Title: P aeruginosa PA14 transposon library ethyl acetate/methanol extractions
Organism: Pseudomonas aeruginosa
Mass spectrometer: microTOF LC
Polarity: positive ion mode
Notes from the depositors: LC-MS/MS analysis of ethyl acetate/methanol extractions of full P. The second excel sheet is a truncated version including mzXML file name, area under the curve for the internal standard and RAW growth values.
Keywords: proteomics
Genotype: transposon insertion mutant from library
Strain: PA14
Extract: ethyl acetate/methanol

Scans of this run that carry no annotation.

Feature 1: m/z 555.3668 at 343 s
```
peak_mz: 211.133; int: 78
peak_mz: 239.166; int: 35
peak_mz: 313.098; int: 19
peak_mz: 357.190; int: 61
peak_mz: 385.228; int: 19
peak_mz: 409.295; int: 100
peak_mz: 410.296; int: 22
peak_mz: 411.215; int: 12
peak_mz: 437.225; int: 12
peak_mz: 553.342; int: 10
```

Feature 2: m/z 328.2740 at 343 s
```
peak_mz: 159.068; int: 54
peak_mz: 160.072; int: 39
peak_mz: 172.072; int: 46
peak_mz: 184.079; int: 87
peak_mz: 211.075; int: 37
peak_mz: 231.056; int: 51
peak_mz: 231.124; int: 42
peak_mz: 263.121; int: 46
peak_mz: 273.145; int: 40
peak_mz: 326.254; int: 100
```

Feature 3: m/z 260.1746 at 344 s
```
peak_mz: 144.052; int: 14
peak_mz: 146.060; int: 22
peak_mz: 148.080; int: 14
peak_mz: 175.066; int: 100
peak_mz: 176.072; int: 22
peak_mz: 189.076; int: 26
peak_mz: 198.139; int: 17
peak_mz: 202.079; int: 15
peak_mz: 223.237; int: 22
peak_mz: 244.182; int: 23
```

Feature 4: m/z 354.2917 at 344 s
```
peak_mz: 159.072; int: 63
peak_mz: 169.107; int: 21
peak_mz: 172.078; int: 100
peak_mz: 173.081; int: 37
peak_mz: 185.083; int: 15
peak_mz: 186.098; int: 30
peak_mz: 187.100; int: 17
peak_mz: 199.105; int: 22
peak_mz: 284.194; int: 31
peak_mz: 352.265; int: 42
```

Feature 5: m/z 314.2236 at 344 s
```
peak_mz: 147.069; int: 19
peak_mz: 162.054; int: 18
peak_mz: 163.143; int: 15
peak_mz: 174.055; int: 15
peak_mz: 175.063; int: 100
peak_mz: 176.069; int: 15
peak_mz: 186.053; int: 45
peak_mz: 244.165; int: 19
peak_mz: 297.207; int: 14
peak_mz: 312.205; int: 15
```

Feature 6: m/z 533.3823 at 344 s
```
peak_mz: 111.087; int: 11
peak_mz: 121.104; int: 10
peak_mz: 135.118; int: 20
peak_mz: 153.130; int: 80
peak_mz: 154.133; int: 9
peak_mz: 163.150; int: 89
peak_mz: 171.141; int: 52
peak_mz: 181.162; int: 100
peak_mz: 182.166; int: 9
peak_mz: 199.173; int: 49
```

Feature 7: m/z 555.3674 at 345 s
```
peak_mz: 169.050; int: 21
peak_mz: 187.061; int: 8
peak_mz: 211.135; int: 55
peak_mz: 239.165; int: 22
peak_mz: 357.190; int: 72
peak_mz: 358.193; int: 21
peak_mz: 385.226; int: 22
peak_mz: 409.295; int: 100
peak_mz: 410.296; int: 30
peak_mz: 411.211; int: 13
```

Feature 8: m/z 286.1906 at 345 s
```
peak_mz: 146.064; int: 26
peak_mz: 159.071; int: 22
peak_mz: 174.056; int: 11
peak_mz: 175.066; int: 94
peak_mz: 176.076; int: 11
peak_mz: 186.059; int: 100
peak_mz: 188.077; int: 23
peak_mz: 189.079; int: 12
peak_mz: 200.067; int: 10
peak_mz: 201.078; int: 10
```

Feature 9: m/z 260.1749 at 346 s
```
peak_mz: 105.069; int: 14
peak_mz: 146.068; int: 15
peak_mz: 147.068; int: 31
peak_mz: 162.062; int: 20
peak_mz: 170.070; int: 15
peak_mz: 175.066; int: 100
peak_mz: 186.058; int: 24
peak_mz: 187.100; int: 13
peak_mz: 188.076; int: 29
peak_mz: 258.183; int: 15
```

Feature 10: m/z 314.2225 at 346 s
```
peak_mz: 147.071; int: 21
peak_mz: 174.058; int: 22
peak_mz: 175.067; int: 100
peak_mz: 186.064; int: 28
peak_mz: 188.076; int: 48
peak_mz: 192.067; int: 36
peak_mz: 212.113; int: 25
peak_mz: 228.111; int: 29
peak_mz: 260.069; int: 27
peak_mz: 312.378; int: 37
```

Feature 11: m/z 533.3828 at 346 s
```
peak_mz: 97.065; int: 14
peak_mz: 109.105; int: 10
peak_mz: 135.119; int: 34
peak_mz: 153.128; int: 87
peak_mz: 163.151; int: 68
peak_mz: 171.137; int: 52
peak_mz: 172.146; int: 12
peak_mz: 181.162; int: 100
peak_mz: 182.163; int: 11
peak_mz: 199.171; int: 62
```

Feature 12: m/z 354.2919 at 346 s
```
peak_mz: 106.091; int: 12
peak_mz: 159.074; int: 41
peak_mz: 160.076; int: 14
peak_mz: 172.080; int: 100
peak_mz: 173.092; int: 18
peak_mz: 176.082; int: 14
peak_mz: 186.099; int: 13
peak_mz: 224.114; int: 15
peak_mz: 228.159; int: 12
peak_mz: 352.263; int: 44
```

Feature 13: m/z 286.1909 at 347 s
```
peak_mz: 146.064; int: 15
peak_mz: 159.073; int: 17
peak_mz: 175.065; int: 100
peak_mz: 176.070; int: 15
peak_mz: 184.082; int: 8
peak_mz: 186.058; int: 66
peak_mz: 187.063; int: 8
peak_mz: 188.071; int: 26
peak_mz: 200.070; int: 8
peak_mz: 202.092; int: 8
```

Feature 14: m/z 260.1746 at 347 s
```
peak_mz: 146.109; int: 18
peak_mz: 147.076; int: 21
peak_mz: 159.069; int: 17
peak_mz: 172.087; int: 17
peak_mz: 173.067; int: 24
peak_mz: 175.062; int: 100
peak_mz: 186.052; int: 40
peak_mz: 188.073; int: 44
peak_mz: 189.075; int: 24
peak_mz: 202.097; int: 20
```

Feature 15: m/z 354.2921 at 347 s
```
peak_mz: 111.065; int: 10
peak_mz: 159.071; int: 14
peak_mz: 172.079; int: 100
peak_mz: 173.081; int: 16
peak_mz: 185.086; int: 11
peak_mz: 186.092; int: 40
peak_mz: 198.096; int: 17
peak_mz: 212.113; int: 10
peak_mz: 215.019; int: 11
peak_mz: 352.262; int: 92
```

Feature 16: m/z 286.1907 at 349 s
```
peak_mz: 146.059; int: 23
peak_mz: 147.068; int: 19
peak_mz: 174.057; int: 43
peak_mz: 175.066; int: 100
peak_mz: 176.073; int: 17
peak_mz: 186.057; int: 88
peak_mz: 188.075; int: 30
peak_mz: 189.077; int: 23
peak_mz: 201.074; int: 15
peak_mz: 202.088; int: 29
```

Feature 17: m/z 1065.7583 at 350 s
```
peak_mz: 153.131; int: 44
peak_mz: 163.152; int: 21
peak_mz: 171.141; int: 74
peak_mz: 181.162; int: 40
peak_mz: 189.150; int: 20
peak_mz: 199.173; int: 100
peak_mz: 217.182; int: 32
peak_mz: 293.127; int: 24
peak_mz: 369.302; int: 22
peak_mz: 387.311; int: 26
```

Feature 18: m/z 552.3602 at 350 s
```
peak_mz: 153.133; int: 13
peak_mz: 171.144; int: 9
peak_mz: 181.162; int: 9
peak_mz: 187.056; int: 13
peak_mz: 199.174; int: 9
peak_mz: 211.134; int: 22
peak_mz: 239.161; int: 23
peak_mz: 357.190; int: 44
peak_mz: 385.219; int: 21
peak_mz: 409.294; int: 100
```

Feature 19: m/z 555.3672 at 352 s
```
peak_mz: 126.062; int: 5
peak_mz: 211.134; int: 30
peak_mz: 212.138; int: 5
peak_mz: 239.163; int: 20
peak_mz: 357.191; int: 48
peak_mz: 358.191; int: 6
peak_mz: 385.221; int: 13
peak_mz: 409.294; int: 100
peak_mz: 410.297; int: 13
peak_mz: 537.348; int: 7
```

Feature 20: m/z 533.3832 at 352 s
```
peak_mz: 93.072; int: 15
peak_mz: 97.068; int: 19
peak_mz: 107.087; int: 13
peak_mz: 135.118; int: 54
peak_mz: 153.129; int: 94
peak_mz: 163.151; int: 100
peak_mz: 164.157; int: 14
peak_mz: 171.141; int: 52
peak_mz: 181.161; int: 98
peak_mz: 199.172; int: 79
```

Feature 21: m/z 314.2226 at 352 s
```
peak_mz: 126.012; int: 23
peak_mz: 147.081; int: 20
peak_mz: 174.056; int: 37
peak_mz: 175.063; int: 100
peak_mz: 176.079; int: 18
peak_mz: 186.064; int: 22
peak_mz: 188.071; int: 35
peak_mz: 199.064; int: 20
peak_mz: 202.088; int: 31
peak_mz: 312.200; int: 18
```

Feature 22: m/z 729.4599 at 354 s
```
peak_mz: 168.014; int: 12
peak_mz: 239.173; int: 10
peak_mz: 315.103; int: 100
peak_mz: 358.218; int: 11
peak_mz: 432.066; int: 10
peak_mz: 437.325; int: 55
peak_mz: 531.284; int: 22
peak_mz: 583.379; int: 18
peak_mz: 584.389; int: 11
peak_mz: 701.762; int: 11
```

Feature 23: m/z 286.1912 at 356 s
```
peak_mz: 146.060; int: 19
peak_mz: 147.068; int: 11
peak_mz: 159.070; int: 12
peak_mz: 175.066; int: 100
peak_mz: 176.072; int: 21
peak_mz: 186.058; int: 89
peak_mz: 187.060; int: 21
peak_mz: 188.077; int: 29
peak_mz: 189.081; int: 15
peak_mz: 200.072; int: 17
```

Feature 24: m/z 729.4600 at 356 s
```
peak_mz: 169.050; int: 25
peak_mz: 229.069; int: 14
peak_mz: 239.170; int: 17
peak_mz: 315.107; int: 67
peak_mz: 316.099; int: 24
peak_mz: 333.119; int: 25
peak_mz: 437.320; int: 100
peak_mz: 438.318; int: 49
peak_mz: 531.275; int: 28
peak_mz: 583.378; int: 42
```

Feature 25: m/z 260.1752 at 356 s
```
peak_mz: 146.060; int: 29
peak_mz: 147.068; int: 22
peak_mz: 158.062; int: 34
peak_mz: 175.066; int: 100
peak_mz: 176.064; int: 38
peak_mz: 186.058; int: 26
peak_mz: 188.071; int: 45
peak_mz: 189.127; int: 22
peak_mz: 243.165; int: 21
peak_mz: 246.116; int: 34
```

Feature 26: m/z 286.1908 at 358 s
```
peak_mz: 147.070; int: 16
peak_mz: 175.064; int: 49
peak_mz: 184.080; int: 10
peak_mz: 186.056; int: 100
peak_mz: 187.061; int: 16
peak_mz: 188.074; int: 29
peak_mz: 189.086; int: 10
peak_mz: 200.073; int: 20
peak_mz: 202.081; int: 10
peak_mz: 210.084; int: 10
```

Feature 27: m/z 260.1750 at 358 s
```
peak_mz: 132.079; int: 14
peak_mz: 175.063; int: 100
peak_mz: 176.072; int: 15
peak_mz: 184.078; int: 20
peak_mz: 186.055; int: 15
peak_mz: 187.841; int: 20
peak_mz: 188.073; int: 30
peak_mz: 202.078; int: 15
peak_mz: 207.827; int: 25
peak_mz: 258.149; int: 14
```

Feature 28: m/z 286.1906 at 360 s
```
peak_mz: 146.065; int: 41
peak_mz: 147.071; int: 18
peak_mz: 159.072; int: 19
peak_mz: 174.057; int: 18
peak_mz: 175.067; int: 78
peak_mz: 176.073; int: 18
peak_mz: 186.059; int: 100
peak_mz: 188.071; int: 38
peak_mz: 189.079; int: 15
peak_mz: 202.090; int: 22
```

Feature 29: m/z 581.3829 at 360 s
```
peak_mz: 169.042; int: 39
peak_mz: 184.072; int: 21
peak_mz: 239.160; int: 44
peak_mz: 270.194; int: 25
peak_mz: 296.190; int: 21
peak_mz: 327.113; int: 21
peak_mz: 385.203; int: 32
peak_mz: 411.229; int: 53
peak_mz: 435.313; int: 100
peak_mz: 436.311; int: 31
```

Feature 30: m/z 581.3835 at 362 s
```
peak_mz: 169.054; int: 20
peak_mz: 187.058; int: 27
peak_mz: 211.130; int: 34
peak_mz: 239.165; int: 100
peak_mz: 286.183; int: 19
peak_mz: 296.202; int: 30
peak_mz: 357.192; int: 51
peak_mz: 385.225; int: 49
peak_mz: 435.302; int: 71
peak_mz: 436.318; int: 21
```

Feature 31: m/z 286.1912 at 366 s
```
peak_mz: 146.062; int: 13
peak_mz: 147.073; int: 31
peak_mz: 173.083; int: 10
peak_mz: 174.060; int: 16
peak_mz: 175.066; int: 69
peak_mz: 186.056; int: 100
peak_mz: 187.056; int: 27
peak_mz: 188.069; int: 23
peak_mz: 202.086; int: 15
peak_mz: 240.183; int: 11
```

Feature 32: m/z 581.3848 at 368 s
```
peak_mz: 169.886; int: 13
peak_mz: 173.083; int: 17
peak_mz: 239.168; int: 31
peak_mz: 251.040; int: 14
peak_mz: 385.221; int: 100
peak_mz: 435.312; int: 98
peak_mz: 436.317; int: 41
peak_mz: 451.423; int: 21
peak_mz: 563.359; int: 14
peak_mz: 564.364; int: 29
```

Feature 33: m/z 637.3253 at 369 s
```
peak_mz: 163.012; int: 15
peak_mz: 337.028; int: 53
peak_mz: 338.023; int: 20
peak_mz: 393.086; int: 42
peak_mz: 469.120; int: 18
peak_mz: 525.171; int: 38
peak_mz: 526.185; int: 16
peak_mz: 581.245; int: 100
peak_mz: 582.236; int: 29
peak_mz: 635.398; int: 14
```

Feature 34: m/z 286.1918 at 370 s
```
peak_mz: 159.071; int: 12
peak_mz: 165.069; int: 8
peak_mz: 175.065; int: 61
peak_mz: 184.074; int: 5
peak_mz: 186.057; int: 100
peak_mz: 187.058; int: 8
peak_mz: 188.072; int: 17
peak_mz: 200.080; int: 8
peak_mz: 202.089; int: 16
peak_mz: 238.123; int: 7
```

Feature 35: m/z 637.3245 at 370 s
```
peak_mz: 147.119; int: 24
peak_mz: 149.129; int: 9
peak_mz: 315.347; int: 9
peak_mz: 319.264; int: 7
peak_mz: 337.025; int: 62
peak_mz: 393.084; int: 31
peak_mz: 525.178; int: 39
peak_mz: 526.179; int: 16
peak_mz: 581.241; int: 100
peak_mz: 582.247; int: 37
```

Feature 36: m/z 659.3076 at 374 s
```
peak_mz: 218.001; int: 60
peak_mz: 289.775; int: 60
peak_mz: 340.280; int: 96
peak_mz: 356.038; int: 46
peak_mz: 391.151; int: 70
peak_mz: 395.082; int: 100
peak_mz: 543.264; int: 44
peak_mz: 637.311; int: 40
```

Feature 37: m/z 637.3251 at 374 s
```
peak_mz: 147.115; int: 12
peak_mz: 239.048; int: 10
peak_mz: 337.025; int: 49
peak_mz: 338.030; int: 12
peak_mz: 393.088; int: 40
peak_mz: 394.089; int: 10
peak_mz: 469.118; int: 14
peak_mz: 525.180; int: 30
peak_mz: 581.240; int: 100
peak_mz: 582.242; int: 25
```

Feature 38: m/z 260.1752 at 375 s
```
peak_mz: 107.051; int: 26
peak_mz: 146.062; int: 15
peak_mz: 175.064; int: 100
peak_mz: 176.073; int: 23
peak_mz: 177.080; int: 20
peak_mz: 186.090; int: 45
```

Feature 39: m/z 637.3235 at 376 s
```
peak_mz: 147.116; int: 12
peak_mz: 239.052; int: 11
peak_mz: 261.005; int: 13
peak_mz: 337.023; int: 19
peak_mz: 393.082; int: 31
peak_mz: 525.184; int: 37
peak_mz: 581.246; int: 100
peak_mz: 582.255; int: 18
peak_mz: 583.274; int: 10
peak_mz: 637.316; int: 10
```

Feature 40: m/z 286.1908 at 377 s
```
peak_mz: 146.062; int: 20
peak_mz: 160.068; int: 15
peak_mz: 174.053; int: 21
peak_mz: 175.066; int: 100
peak_mz: 176.071; int: 21
peak_mz: 185.083; int: 18
peak_mz: 186.057; int: 87
peak_mz: 187.061; int: 17
peak_mz: 188.071; int: 22
peak_mz: 200.067; int: 21
```

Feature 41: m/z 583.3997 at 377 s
```
peak_mz: 239.163; int: 59
peak_mz: 286.179; int: 18
peak_mz: 288.187; int: 19
peak_mz: 296.200; int: 28
peak_mz: 341.128; int: 19
peak_mz: 385.222; int: 58
peak_mz: 411.199; int: 20
peak_mz: 437.324; int: 100
peak_mz: 565.384; int: 20
peak_mz: 581.378; int: 27
```

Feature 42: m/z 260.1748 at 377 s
```
peak_mz: 96.047; int: 38
peak_mz: 107.051; int: 46
peak_mz: 147.076; int: 44
peak_mz: 159.065; int: 46
peak_mz: 162.055; int: 32
peak_mz: 174.066; int: 44
peak_mz: 175.064; int: 100
peak_mz: 176.070; int: 68
peak_mz: 188.067; int: 44
peak_mz: 232.181; int: 32
```

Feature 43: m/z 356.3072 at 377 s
```
peak_mz: 159.073; int: 30
peak_mz: 172.079; int: 41
peak_mz: 184.076; int: 51
peak_mz: 186.080; int: 46
peak_mz: 198.094; int: 35
peak_mz: 242.163; int: 40
peak_mz: 354.276; int: 100
```

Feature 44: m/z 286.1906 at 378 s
```
peak_mz: 146.064; int: 38
peak_mz: 147.071; int: 12
peak_mz: 159.080; int: 16
peak_mz: 174.057; int: 13
peak_mz: 175.066; int: 60
peak_mz: 184.078; int: 13
peak_mz: 186.057; int: 100
peak_mz: 187.062; int: 12
peak_mz: 188.074; int: 46
peak_mz: 202.093; int: 22
```

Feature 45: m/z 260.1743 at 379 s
```
peak_mz: 146.064; int: 100
peak_mz: 159.068; int: 59
peak_mz: 175.064; int: 81
peak_mz: 176.064; int: 14
peak_mz: 186.055; int: 52
peak_mz: 188.069; int: 31
peak_mz: 189.075; int: 22
peak_mz: 258.160; int: 28
```

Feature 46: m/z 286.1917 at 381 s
```
peak_mz: 146.063; int: 40
peak_mz: 147.068; int: 13
peak_mz: 159.076; int: 22
peak_mz: 174.054; int: 14
peak_mz: 175.065; int: 100
peak_mz: 186.057; int: 82
peak_mz: 187.056; int: 17
peak_mz: 188.075; int: 22
peak_mz: 200.080; int: 16
peak_mz: 202.093; int: 14
```

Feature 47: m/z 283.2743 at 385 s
```
peak_mz: 74.067; int: 45
peak_mz: 107.084; int: 44
peak_mz: 110.106; int: 43
peak_mz: 146.064; int: 50
peak_mz: 147.068; int: 55
peak_mz: 175.071; int: 78
peak_mz: 186.056; int: 100
peak_mz: 188.068; int: 59
peak_mz: 202.092; int: 61
peak_mz: 281.192; int: 48
```

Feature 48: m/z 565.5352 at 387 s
```
peak_mz: 149.137; int: 16
peak_mz: 157.126; int: 13
peak_mz: 163.152; int: 37
peak_mz: 167.155; int: 12
peak_mz: 195.174; int: 15
peak_mz: 247.242; int: 47
peak_mz: 265.256; int: 100
peak_mz: 266.256; int: 12
peak_mz: 294.067; int: 66
peak_mz: 295.067; int: 17
```

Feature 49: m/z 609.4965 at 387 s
```
peak_mz: 159.065; int: 5
peak_mz: 228.129; int: 7
peak_mz: 258.149; int: 6
peak_mz: 286.170; int: 7
peak_mz: 293.214; int: 5
peak_mz: 327.230; int: 100
peak_mz: 328.232; int: 29
peak_mz: 336.973; int: 5
peak_mz: 480.254; int: 6
peak_mz: 494.408; int: 5
```

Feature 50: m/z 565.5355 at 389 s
```
peak_mz: 111.088; int: 17
peak_mz: 139.114; int: 19
peak_mz: 149.136; int: 12
peak_mz: 163.152; int: 16
peak_mz: 177.165; int: 17
peak_mz: 247.247; int: 34
peak_mz: 265.256; int: 44
peak_mz: 284.295; int: 11
peak_mz: 294.065; int: 100
peak_mz: 295.064; int: 23
```

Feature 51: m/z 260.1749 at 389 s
```
peak_mz: 147.070; int: 12
peak_mz: 159.073; int: 25
peak_mz: 175.062; int: 100
peak_mz: 176.069; int: 15
peak_mz: 183.076; int: 17
peak_mz: 186.055; int: 40
peak_mz: 188.073; int: 20
peak_mz: 189.068; int: 19
peak_mz: 200.117; int: 20
```

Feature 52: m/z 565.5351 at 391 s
```
peak_mz: 95.089; int: 18
peak_mz: 149.138; int: 30
peak_mz: 179.182; int: 23
peak_mz: 181.162; int: 18
peak_mz: 191.178; int: 25
peak_mz: 247.245; int: 61
peak_mz: 248.250; int: 19
peak_mz: 265.252; int: 100
peak_mz: 266.259; int: 42
peak_mz: 294.061; int: 34
```

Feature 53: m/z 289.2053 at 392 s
```
peak_mz: 146.060; int: 25
peak_mz: 159.068; int: 26
peak_mz: 172.078; int: 15
peak_mz: 175.064; int: 75
peak_mz: 176.069; int: 21
peak_mz: 186.062; int: 37
peak_mz: 187.066; int: 17
peak_mz: 188.071; int: 69
peak_mz: 286.181; int: 27
peak_mz: 287.187; int: 100
```

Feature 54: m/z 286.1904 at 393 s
```
peak_mz: 146.062; int: 15
peak_mz: 147.071; int: 19
peak_mz: 159.071; int: 17
peak_mz: 175.064; int: 46
peak_mz: 176.066; int: 15
peak_mz: 186.058; int: 100
peak_mz: 187.060; int: 25
peak_mz: 188.074; int: 25
peak_mz: 200.070; int: 14
peak_mz: 284.291; int: 21
```

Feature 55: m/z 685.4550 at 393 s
```
peak_mz: 162.053; int: 43
peak_mz: 168.014; int: 100
peak_mz: 260.160; int: 59
peak_mz: 327.216; int: 47
peak_mz: 328.232; int: 73
peak_mz: 538.210; int: 73
peak_mz: 547.478; int: 55
peak_mz: 573.306; int: 59
peak_mz: 664.384; int: 47
peak_mz: 674.477; int: 55
```

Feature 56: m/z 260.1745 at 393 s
```
peak_mz: 84.053; int: 8
peak_mz: 133.047; int: 7
peak_mz: 147.074; int: 18
peak_mz: 159.081; int: 9
peak_mz: 175.066; int: 100
peak_mz: 176.072; int: 42
peak_mz: 187.065; int: 8
peak_mz: 198.093; int: 7
peak_mz: 202.078; int: 8
peak_mz: 258.149; int: 19
```

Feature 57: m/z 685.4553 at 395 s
```
peak_mz: 247.168; int: 68
peak_mz: 316.117; int: 70
peak_mz: 327.223; int: 81
peak_mz: 335.209; int: 62
peak_mz: 369.206; int: 57
peak_mz: 371.169; int: 54
peak_mz: 383.113; int: 100
peak_mz: 393.197; int: 70
peak_mz: 552.334; int: 65
peak_mz: 590.434; int: 65
```

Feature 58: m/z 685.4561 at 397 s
```
peak_mz: 269.015; int: 97
peak_mz: 304.158; int: 94
peak_mz: 309.186; int: 71
peak_mz: 361.059; int: 97
peak_mz: 441.204; int: 82
peak_mz: 497.277; int: 73
peak_mz: 538.196; int: 71
peak_mz: 553.354; int: 79
peak_mz: 609.402; int: 100
peak_mz: 610.390; int: 100
```

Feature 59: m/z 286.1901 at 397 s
```
peak_mz: 147.072; int: 25
peak_mz: 159.070; int: 17
peak_mz: 174.061; int: 14
peak_mz: 175.065; int: 78
peak_mz: 176.076; int: 17
peak_mz: 186.061; int: 100
peak_mz: 187.065; int: 29
peak_mz: 188.073; int: 29
peak_mz: 200.071; int: 19
peak_mz: 202.086; int: 20
```

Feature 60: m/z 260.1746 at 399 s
```
peak_mz: 146.067; int: 6
peak_mz: 147.081; int: 5
peak_mz: 159.065; int: 6
peak_mz: 175.066; int: 100
peak_mz: 175.169; int: 5
peak_mz: 177.064; int: 6
peak_mz: 186.054; int: 20
peak_mz: 188.069; int: 20
peak_mz: 189.075; int: 5
peak_mz: 258.181; int: 5
```

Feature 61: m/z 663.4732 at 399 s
```
peak_mz: 116.057; int: 18
peak_mz: 383.140; int: 30
peak_mz: 439.222; int: 28
peak_mz: 440.188; int: 22
peak_mz: 495.262; int: 100
peak_mz: 496.280; int: 18
peak_mz: 497.276; int: 15
peak_mz: 551.327; int: 60
peak_mz: 552.326; int: 19
peak_mz: 607.390; int: 33
```

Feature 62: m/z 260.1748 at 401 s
```
peak_mz: 119.076; int: 23
peak_mz: 147.058; int: 20
peak_mz: 148.080; int: 30
peak_mz: 159.071; int: 27
peak_mz: 175.065; int: 100
peak_mz: 176.064; int: 27
peak_mz: 188.068; int: 19
peak_mz: 240.153; int: 24
peak_mz: 244.180; int: 17
peak_mz: 258.155; int: 23
```

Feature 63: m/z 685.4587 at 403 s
```
peak_mz: 144.082; int: 86
peak_mz: 173.074; int: 73
peak_mz: 178.117; int: 100
peak_mz: 248.904; int: 76
peak_mz: 321.797; int: 84
peak_mz: 440.213; int: 81
peak_mz: 496.251; int: 81
peak_mz: 507.045; int: 81
peak_mz: 552.351; int: 81
peak_mz: 553.323; int: 78
```

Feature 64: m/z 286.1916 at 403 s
```
peak_mz: 104.052; int: 8
peak_mz: 159.064; int: 11
peak_mz: 174.057; int: 17
peak_mz: 175.066; int: 61
peak_mz: 186.057; int: 100
peak_mz: 187.056; int: 22
peak_mz: 188.074; int: 19
peak_mz: 200.072; int: 18
peak_mz: 201.083; int: 9
peak_mz: 202.096; int: 9
```

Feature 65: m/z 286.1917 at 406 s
```
peak_mz: 130.065; int: 14
peak_mz: 159.069; int: 19
peak_mz: 175.064; int: 70
peak_mz: 186.060; int: 100
peak_mz: 187.063; int: 18
peak_mz: 188.072; int: 20
peak_mz: 200.072; int: 26
peak_mz: 201.081; int: 16
peak_mz: 214.108; int: 15
peak_mz: 284.332; int: 16
```

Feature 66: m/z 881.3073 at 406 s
```
peak_mz: 116.055; int: 8
peak_mz: 172.115; int: 20
peak_mz: 173.125; int: 6
peak_mz: 217.105; int: 15
peak_mz: 286.042; int: 6
peak_mz: 471.104; int: 100
peak_mz: 472.104; int: 31
peak_mz: 473.107; int: 50
peak_mz: 474.102; int: 14
peak_mz: 475.104; int: 5
```

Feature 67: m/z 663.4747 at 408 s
```
peak_mz: 327.090; int: 12
peak_mz: 383.141; int: 46
peak_mz: 439.204; int: 58
peak_mz: 440.205; int: 16
peak_mz: 495.266; int: 94
peak_mz: 496.269; int: 32
peak_mz: 551.326; int: 100
peak_mz: 552.327; int: 36
peak_mz: 607.383; int: 32
peak_mz: 608.396; int: 13
```

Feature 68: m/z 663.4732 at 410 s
```
peak_mz: 327.085; int: 14
peak_mz: 383.139; int: 39
peak_mz: 439.203; int: 64
peak_mz: 440.210; int: 31
peak_mz: 495.269; int: 100
peak_mz: 496.273; int: 25
peak_mz: 551.325; int: 73
peak_mz: 552.335; int: 23
peak_mz: 607.393; int: 33
peak_mz: 608.388; int: 14
```

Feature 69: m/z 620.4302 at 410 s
```
peak_mz: 240.964; int: 94
peak_mz: 291.198; int: 33
peak_mz: 362.294; int: 40
peak_mz: 377.210; int: 35
peak_mz: 410.134; int: 29
peak_mz: 569.299; int: 46
peak_mz: 570.349; int: 30
peak_mz: 577.335; int: 100
peak_mz: 578.363; int: 27
peak_mz: 591.300; int: 40
```

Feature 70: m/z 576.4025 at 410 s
```
peak_mz: 291.122; int: 73
peak_mz: 301.158; int: 94
peak_mz: 332.181; int: 71
peak_mz: 361.143; int: 100
peak_mz: 418.215; int: 85
peak_mz: 445.208; int: 97
peak_mz: 485.351; int: 85
peak_mz: 537.309; int: 71
peak_mz: 543.278; int: 68
peak_mz: 557.423; int: 76
```

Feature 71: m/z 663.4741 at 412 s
```
peak_mz: 327.082; int: 10
peak_mz: 383.142; int: 24
peak_mz: 439.205; int: 51
peak_mz: 440.205; int: 19
peak_mz: 495.266; int: 100
peak_mz: 496.268; int: 38
peak_mz: 551.329; int: 100
peak_mz: 552.331; int: 33
peak_mz: 607.396; int: 19
peak_mz: 608.389; int: 10
```

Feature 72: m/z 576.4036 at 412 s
```
peak_mz: 100.022; int: 48
peak_mz: 222.941; int: 36
peak_mz: 240.959; int: 100
peak_mz: 279.165; int: 44
peak_mz: 284.171; int: 31
peak_mz: 428.814; int: 51
peak_mz: 537.315; int: 26
peak_mz: 538.299; int: 33
peak_mz: 573.376; int: 28
```

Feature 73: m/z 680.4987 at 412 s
```
peak_mz: 383.149; int: 25
peak_mz: 439.206; int: 71
peak_mz: 440.200; int: 15
peak_mz: 495.268; int: 100
peak_mz: 496.275; int: 19
peak_mz: 551.327; int: 87
peak_mz: 552.326; int: 16
peak_mz: 607.388; int: 82
peak_mz: 608.392; int: 17
peak_mz: 663.450; int: 17
```

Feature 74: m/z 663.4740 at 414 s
```
peak_mz: 327.081; int: 12
peak_mz: 383.143; int: 30
peak_mz: 439.205; int: 49
peak_mz: 440.213; int: 8
peak_mz: 495.266; int: 100
peak_mz: 496.268; int: 30
peak_mz: 551.331; int: 70
peak_mz: 552.331; int: 25
peak_mz: 607.391; int: 22
peak_mz: 608.398; int: 7
```

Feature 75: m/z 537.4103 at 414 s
```
peak_mz: 135.114; int: 41
peak_mz: 283.152; int: 36
peak_mz: 286.188; int: 100
peak_mz: 288.118; int: 35
peak_mz: 288.194; int: 48
peak_mz: 352.680; int: 35
peak_mz: 369.205; int: 44
peak_mz: 399.199; int: 44
peak_mz: 423.056; int: 50
peak_mz: 535.347; int: 41
```

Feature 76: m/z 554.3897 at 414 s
```
peak_mz: 162.094; int: 76
peak_mz: 172.079; int: 73
peak_mz: 173.092; int: 61
peak_mz: 185.092; int: 56
peak_mz: 188.122; int: 100
peak_mz: 218.086; int: 54
peak_mz: 272.157; int: 78
peak_mz: 286.174; int: 81
peak_mz: 332.183; int: 78
peak_mz: 377.224; int: 66
```

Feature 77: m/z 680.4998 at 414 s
```
peak_mz: 383.143; int: 18
peak_mz: 439.205; int: 57
peak_mz: 495.268; int: 74
peak_mz: 496.264; int: 39
peak_mz: 551.325; int: 100
peak_mz: 552.332; int: 21
peak_mz: 607.390; int: 69
peak_mz: 608.401; int: 39
peak_mz: 663.462; int: 24
peak_mz: 664.452; int: 18
```

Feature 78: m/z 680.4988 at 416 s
```
peak_mz: 383.137; int: 19
peak_mz: 439.204; int: 52
peak_mz: 440.207; int: 20
peak_mz: 495.266; int: 100
peak_mz: 496.268; int: 24
peak_mz: 551.329; int: 67
peak_mz: 607.393; int: 70
peak_mz: 608.393; int: 26
peak_mz: 663.457; int: 33
peak_mz: 664.461; int: 20
```

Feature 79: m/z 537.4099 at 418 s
```
peak_mz: 145.025; int: 37
peak_mz: 286.185; int: 100
peak_mz: 349.157; int: 27
peak_mz: 353.254; int: 34
peak_mz: 495.298; int: 89
peak_mz: 496.306; int: 61
peak_mz: 534.546; int: 23
peak_mz: 535.332; int: 37
```

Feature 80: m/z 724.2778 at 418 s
```
peak_mz: 683.230; int: 16
peak_mz: 685.228; int: 6
peak_mz: 685.436; int: 100
peak_mz: 686.440; int: 31
```

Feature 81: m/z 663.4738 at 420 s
```
peak_mz: 327.077; int: 14
peak_mz: 383.142; int: 34
peak_mz: 384.142; int: 13
peak_mz: 439.205; int: 64
peak_mz: 440.207; int: 18
peak_mz: 495.268; int: 100
peak_mz: 496.267; int: 31
peak_mz: 551.330; int: 74
peak_mz: 552.335; int: 29
peak_mz: 607.393; int: 22
```

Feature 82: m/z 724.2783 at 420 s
```
peak_mz: 683.230; int: 14
peak_mz: 684.231; int: 6
peak_mz: 685.230; int: 4
peak_mz: 685.437; int: 100
peak_mz: 686.441; int: 32
```

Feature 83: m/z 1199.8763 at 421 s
```
peak_mz: 537.396; int: 100
peak_mz: 538.399; int: 24
peak_mz: 539.398; int: 6
peak_mz: 577.333; int: 8
peak_mz: 579.330; int: 4
peak_mz: 685.439; int: 14
peak_mz: 686.442; int: 6
```

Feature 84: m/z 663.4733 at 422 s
```
peak_mz: 327.077; int: 9
peak_mz: 383.140; int: 22
peak_mz: 384.142; int: 9
peak_mz: 439.203; int: 50
peak_mz: 440.208; int: 10
peak_mz: 495.266; int: 100
peak_mz: 496.269; int: 26
peak_mz: 551.327; int: 60
peak_mz: 552.328; int: 24
peak_mz: 607.389; int: 23
```

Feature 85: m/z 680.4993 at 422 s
```
peak_mz: 383.137; int: 14
peak_mz: 439.209; int: 52
peak_mz: 495.269; int: 85
peak_mz: 496.264; int: 40
peak_mz: 551.332; int: 86
peak_mz: 552.327; int: 21
peak_mz: 607.392; int: 100
peak_mz: 608.398; int: 22
peak_mz: 663.455; int: 22
peak_mz: 664.460; int: 20
```

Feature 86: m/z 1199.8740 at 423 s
```
peak_mz: 537.397; int: 100
peak_mz: 538.398; int: 27
peak_mz: 539.398; int: 7
peak_mz: 685.438; int: 11
peak_mz: 686.436; int: 5
```

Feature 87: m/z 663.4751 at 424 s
```
peak_mz: 327.081; int: 13
peak_mz: 383.141; int: 40
peak_mz: 439.203; int: 67
peak_mz: 440.205; int: 23
peak_mz: 495.263; int: 100
peak_mz: 496.264; int: 44
peak_mz: 551.323; int: 86
peak_mz: 552.332; int: 31
peak_mz: 607.388; int: 24
peak_mz: 608.387; int: 14
```

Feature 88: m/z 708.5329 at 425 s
```
peak_mz: 327.089; int: 13
peak_mz: 439.194; int: 100
peak_mz: 440.209; int: 12
peak_mz: 495.266; int: 73
peak_mz: 496.263; int: 36
peak_mz: 551.325; int: 91
peak_mz: 552.330; int: 40
peak_mz: 607.388; int: 86
peak_mz: 608.392; int: 29
peak_mz: 663.450; int: 31
```

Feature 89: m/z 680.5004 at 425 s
```
peak_mz: 383.148; int: 14
peak_mz: 439.205; int: 60
peak_mz: 440.205; int: 30
peak_mz: 495.265; int: 100
peak_mz: 496.263; int: 36
peak_mz: 551.334; int: 59
peak_mz: 552.337; int: 29
peak_mz: 607.384; int: 57
peak_mz: 608.390; int: 15
peak_mz: 663.455; int: 26
```

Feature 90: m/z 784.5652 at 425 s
```
peak_mz: 122.098; int: 100
peak_mz: 123.098; int: 13
peak_mz: 273.243; int: 8
peak_mz: 286.171; int: 7
peak_mz: 296.211; int: 6
peak_mz: 439.212; int: 11
peak_mz: 440.194; int: 6
peak_mz: 495.265; int: 9
peak_mz: 551.325; int: 9
peak_mz: 782.488; int: 6
```

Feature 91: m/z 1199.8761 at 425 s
```
peak_mz: 537.396; int: 100
peak_mz: 538.399; int: 24
peak_mz: 539.397; int: 6
peak_mz: 685.436; int: 11
peak_mz: 686.434; int: 5
```

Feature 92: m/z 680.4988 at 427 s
```
peak_mz: 383.144; int: 43
peak_mz: 439.199; int: 76
peak_mz: 495.265; int: 91
peak_mz: 496.279; int: 20
peak_mz: 551.329; int: 100
peak_mz: 552.332; int: 33
peak_mz: 553.335; int: 20
peak_mz: 607.389; int: 82
peak_mz: 608.389; int: 28
peak_mz: 663.450; int: 38
```

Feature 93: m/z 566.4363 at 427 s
```
peak_mz: 162.053; int: 6
peak_mz: 188.068; int: 6
peak_mz: 228.138; int: 6
peak_mz: 286.180; int: 100
peak_mz: 287.187; int: 23
peak_mz: 288.201; int: 24
peak_mz: 297.210; int: 7
peak_mz: 364.165; int: 8
peak_mz: 505.481; int: 6
peak_mz: 563.377; int: 13
```

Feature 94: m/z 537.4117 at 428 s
```
peak_mz: 161.129; int: 70
peak_mz: 215.186; int: 40
peak_mz: 306.121; int: 53
peak_mz: 369.211; int: 92
peak_mz: 489.783; int: 57
peak_mz: 490.983; int: 62
peak_mz: 535.066; int: 40
peak_mz: 535.328; int: 100
```

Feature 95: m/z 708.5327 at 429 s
```
peak_mz: 363.179; int: 21
peak_mz: 383.137; int: 44
peak_mz: 439.198; int: 49
peak_mz: 495.265; int: 100
peak_mz: 496.266; int: 36
peak_mz: 551.325; int: 93
peak_mz: 552.334; int: 20
peak_mz: 607.388; int: 97
peak_mz: 608.398; int: 18
peak_mz: 663.447; int: 83
```

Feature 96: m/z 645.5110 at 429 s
```
peak_mz: 179.898; int: 38
peak_mz: 231.995; int: 34
peak_mz: 331.332; int: 41
peak_mz: 447.260; int: 48
peak_mz: 537.407; int: 86
peak_mz: 601.330; int: 75
peak_mz: 602.328; int: 100
peak_mz: 603.347; int: 29
```

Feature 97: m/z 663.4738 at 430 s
```
peak_mz: 327.079; int: 22
peak_mz: 383.137; int: 45
peak_mz: 439.205; int: 86
peak_mz: 440.204; int: 35
peak_mz: 495.267; int: 100
peak_mz: 496.267; int: 35
peak_mz: 551.328; int: 73
peak_mz: 552.332; int: 36
peak_mz: 607.386; int: 33
peak_mz: 608.386; int: 20
```

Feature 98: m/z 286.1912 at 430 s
```
peak_mz: 130.072; int: 21
peak_mz: 133.055; int: 13
peak_mz: 146.058; int: 38
peak_mz: 175.064; int: 85
peak_mz: 186.058; int: 100
peak_mz: 187.061; int: 24
peak_mz: 188.077; int: 41
peak_mz: 189.084; int: 20
peak_mz: 203.095; int: 15
peak_mz: 214.094; int: 25
```

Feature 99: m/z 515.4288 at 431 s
```
peak_mz: 89.010; int: 7
peak_mz: 186.055; int: 5
peak_mz: 260.179; int: 6
peak_mz: 269.224; int: 11
peak_mz: 510.712; int: 6
peak_mz: 513.408; int: 100
```

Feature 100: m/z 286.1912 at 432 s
```
peak_mz: 146.062; int: 17
peak_mz: 174.058; int: 26
peak_mz: 175.062; int: 87
peak_mz: 186.059; int: 100
peak_mz: 187.065; int: 14
peak_mz: 188.075; int: 31
peak_mz: 189.084; int: 12
peak_mz: 190.085; int: 11
peak_mz: 197.082; int: 11
peak_mz: 201.075; int: 12
```
